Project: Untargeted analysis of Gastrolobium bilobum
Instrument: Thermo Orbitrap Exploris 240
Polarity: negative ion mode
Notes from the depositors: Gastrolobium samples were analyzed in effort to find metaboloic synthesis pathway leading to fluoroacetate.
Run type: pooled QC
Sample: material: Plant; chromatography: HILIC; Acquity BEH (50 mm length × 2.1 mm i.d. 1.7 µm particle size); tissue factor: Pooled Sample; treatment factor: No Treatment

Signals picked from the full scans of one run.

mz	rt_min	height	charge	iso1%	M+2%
352.067	0.49	1.6e5	1	22	-
289.072	0.49	1.4e5	-	-	-
185.911	0.49	8.2e4	-	-	-
447.134	0.49	7.4e4	1	31	-
277.059	0.49	6.5e4	-	-	-
168.041	0.49	6.0e4	-	-	-
277.067	0.49	5.9e4	-	-	-
159.939	0.49	4.2e4	-	-	-
217.108	0.49	1.7e5	-	-	-
132.868	0.49	9.8e4	-	-	-
134.865	0.49	6.7e4	-	-	-
280.104	0.49	5.8e4	-	-	-
403.161	0.49	4.9e4	-	-	-
187.861	0.49	4.4e4	-	-	-
355.104	0.49	4.7e5	1	21	-
116.929	0.49	4.0e5	-	-	-
434.202	0.49	1.5e5	-	-	-
185.082	0.49	1.2e5	-	-	-
300.109	0.49	1.2e5	-	-	-
417.213	0.49	1.1e5	1	30	-
68.996	0.49	5.8e4	-	-	-
231.027	0.49	3.4e4	-	-	-
262.965	0.50	8.4e4	-	-	-
391.080	0.50	6.9e4	-	-	-
213.880	0.50	5.5e4	-	-	-
189.858	0.50	4.3e4	-	-	-
113.024	0.50	3.8e4	-	-	-
285.007	0.50	3.4e4	-	-	-
163.040	0.50	2.9e5	1	9	-
363.105	0.50	4.1e4	-	-	-
382.134	0.50	3.5e4	-	-	-
248.018	0.51	7.8e4	-	-	-
312.836	0.51	4.9e4	-	-	-
315.109	0.51	4.3e4	-	-	-
440.132	0.51	4.0e4	-	-	-
447.093	0.51	8.3e4	-	-	-
171.947	0.51	7.2e4	-	-	-
157.901	0.51	6.6e4	-	-	-
584.198	0.51	4.6e4	-	-	-
331.006	0.51	3.5e4	-	-	-
188.950	0.52	3.1e5	-	-	-
531.117	0.52	3.7e4	-	-	-
231.081	0.52	2.0e5	-	-	-
68.002	0.52	1.2e5	-	-	-
270.992	0.52	5.5e4	-	-	-
228.981	0.52	3.8e4	-	-	-
515.154	0.52	3.5e4	-	-	-
119.947	0.52	1.3e5	-	-	-
170.046	0.52	5.6e4	-	-	-
503.123	0.52	5.6e4	-	-	-
421.164	0.52	4.4e5	1	24	35
499.180	0.52	1.8e5	1	27	-
129.976	0.52	1.5e5	-	-	-
175.981	0.52	5.1e4	-	-	-
379.198	0.52	4.3e4	-	-	-
204.925	0.52	3.7e4	-	-	-
239.093	0.53	5.8e4	-	-	-
405.130	0.53	4.9e4	-	-	-
129.056	0.53	7.3e4	-	-	-
167.837	0.54	7.6e4	-	-	-
213.077	0.54	3.6e4	-	-	-
215.056	0.54	2.2e5	-	-	-
267.124	0.54	5.2e4	-	-	-
397.155	0.54	3.6e4	-	-	-
174.059	0.54	3.0e5	-	-	-
258.955	0.54	1.9e5	1	19	-
379.161	0.54	1.9e5	1	20	-
222.026	0.54	1.6e5	-	-	-
171.066	0.54	1.5e5	-	-	-
273.023	0.54	1.3e5	-	-	-
169.834	0.54	8.4e4	-	-	-
173.046	0.54	8.0e4	-	-	-
103.040	0.54	4.3e4	-	-	-
163.986	0.54	3.5e4	-	-	-
172.831	0.54	3.4e4	-	-	-
327.087	0.54	1.2e5	1	17	-
325.184	0.54	1.1e5	-	-	-
260.039	0.54	1.1e5	-	-	-
168.067	0.54	7.3e4	-	-	-
299.958	0.54	5.5e4	-	-	-
171.831	0.54	4.6e4	-	-	-
468.126	0.54	4.4e4	-	-	-
193.035	0.54	4.1e4	-	-	-
526.120	0.54	4.0e4	-	-	-
278.052	0.54	3.6e4	-	-	-
232.931	0.55	3.2e5	1	19	-
396.151	0.55	2.2e5	-	-	-
173.963	0.55	1.9e5	-	-	-
97.029	0.55	1.5e5	-	-	-
102.020	0.55	1.3e5	-	-	-
80.975	0.55	8.3e4	-	-	-
75.009	0.55	6.5e4	-	-	-
332.021	0.55	6.3e4	-	-	-
369.132	0.55	6.1e4	-	-	-
293.176	0.55	5.7e4	-	-	-
244.007	0.55	5.6e4	-	-	-
133.992	0.55	5.2e4	-	-	-
242.047	0.55	4.3e4	-	-	-
168.989	0.55	4.3e4	-	-	-
127.948	0.55	4.1e4	-	-	-
570.110	0.55	3.8e4	-	-	-
203.092	0.55	3.6e4	-	-	-
116.929	0.55	4.4e5	-	-	-
98.939	0.55	3.0e5	-	-	-
191.073	0.55	2.6e5	-	-	-
507.114	0.55	2.1e5	1	22	-
146.922	0.55	2.1e5	-	-	-
229.937	0.55	1.8e5	-	-	-
115.040	0.55	1.5e5	-	-	-
247.999	0.55	1.2e5	-	-	-
387.130	0.55	1.1e5	-	-	-
247.963	0.55	1.0e5	-	-	-
68.996	0.55	1.0e5	-	-	-
404.120	0.55	9.2e4	-	-	-
318.980	0.55	8.2e4	-	-	-
191.965	0.55	7.9e4	-	-	-
157.968	0.55	7.5e4	-	-	-
297.153	0.55	7.0e4	1	27	-
128.929	0.55	7.0e4	-	-	-
361.069	0.55	6.2e4	-	-	-
253.032	0.55	5.4e4	-	-	-
185.963	0.55	5.3e4	-	-	-
157.051	0.55	4.9e4	-	-	-
438.162	0.55	4.4e4	-	-	-
371.098	0.55	4.4e4	-	-	-
170.833	0.55	4.4e4	-	-	-
273.985	0.55	4.3e4	-	-	-
377.101	0.55	4.3e4	-	-	-
296.063	0.55	4.3e4	-	-	-
190.077	0.55	4.3e4	-	-	-
179.056	0.55	3.9e4	-	-	-
188.971	0.55	3.8e4	-	-	-
368.120	0.55	3.4e4	-	-	-
147.066	0.55	3.4e4	-	-	-
265.148	0.55	3.4e4	-	-	-
146.939	0.55	3.4e4	-	-	-
423.179	0.56	3.3e5	1	23	27
388.089	0.56	2.9e5	1	16	-
142.929	0.56	2.5e5	-	-	-
189.077	0.56	1.2e5	-	-	-
501.196	0.56	1.0e5	-	-	-
233.930	0.56	1.0e5	-	-	-
221.903	0.56	7.7e4	-	-	-
375.166	0.56	6.9e4	-	-	-
102.957	0.56	5.9e4	-	-	-
208.089	0.56	4.9e4	-	-	-
50.022	0.56	4.8e4	-	-	-
158.082	0.56	4.3e4	-	-	-
505.138	0.56	4.1e4	-	-	-
185.947	0.56	3.9e4	-	-	-
235.926	0.56	3.4e4	-	-	-
102.932	0.56	2.0e5	-	-	-
118.924	0.56	1.8e5	-	-	-
295.115	0.56	1.2e5	-	-	-
132.030	0.56	1.1e5	-	-	-
235.954	0.56	7.8e4	-	-	-
363.105	0.56	6.7e4	-	-	-
165.023	0.56	5.0e4	-	-	-
207.051	0.56	4.1e4	-	-	-
143.071	0.56	3.9e4	-	-	-
243.049	0.56	3.7e4	-	-	-
208.935	0.56	3.3e4	-	-	-
300.109	0.57	4.0e5	1	16	-
53.012	0.57	1.6e5	-	-	-
232.119	0.57	1.3e5	-	-	-
336.086	0.57	6.7e4	-	-	-
346.114	0.57	1.8e5	-	-	-
392.156	0.57	4.3e4	-	-	-
389.182	0.57	4.1e4	-	-	-
541.103	0.58	1.9e5	-	-	-
591.097	0.58	4.3e4	-	-	-
382.078	0.58	4.1e4	-	-	-
315.989	0.58	3.4e4	-	-	-
545.091	0.58	1.5e5	-	-	-
323.135	0.58	7.8e4	-	-	-
513.080	0.58	7.3e4	-	-	-
274.986	0.58	9.8e4	-	-	-
53.123	0.58	4.5e4	-	-	-
348.907	0.58	3.5e4	-	-	-
160.089	0.59	1.5e5	-	-	-
314.013	0.59	6.6e4	-	-	-
327.989	0.59	5.6e4	-	-	-
319.082	0.59	5.3e4	-	-	-
257.984	0.59	5.0e4	-	-	-
260.014	0.59	4.4e4	-	-	-
53.012	0.59	2.1e5	-	-	-
209.043	0.59	1.6e5	-	-	-
562.082	0.59	6.3e4	-	-	-
595.040	0.59	5.6e4	-	-	-
364.125	0.59	5.1e4	-	-	-
542.105	0.59	4.5e4	-	-	-
546.095	0.59	3.8e4	-	-	-
390.870	0.59	3.5e4	-	-	-
339.130	0.60	8.3e4	-	-	-
225.017	0.60	6.1e4	-	-	-
397.112	0.60	3.7e4	-	-	-
169.051	0.60	3.5e4	-	-	-
60.012	0.60	3.3e4	-	-	-
286.986	0.60	3.7e5	1	14	-
250.057	0.60	7.6e4	-	-	-
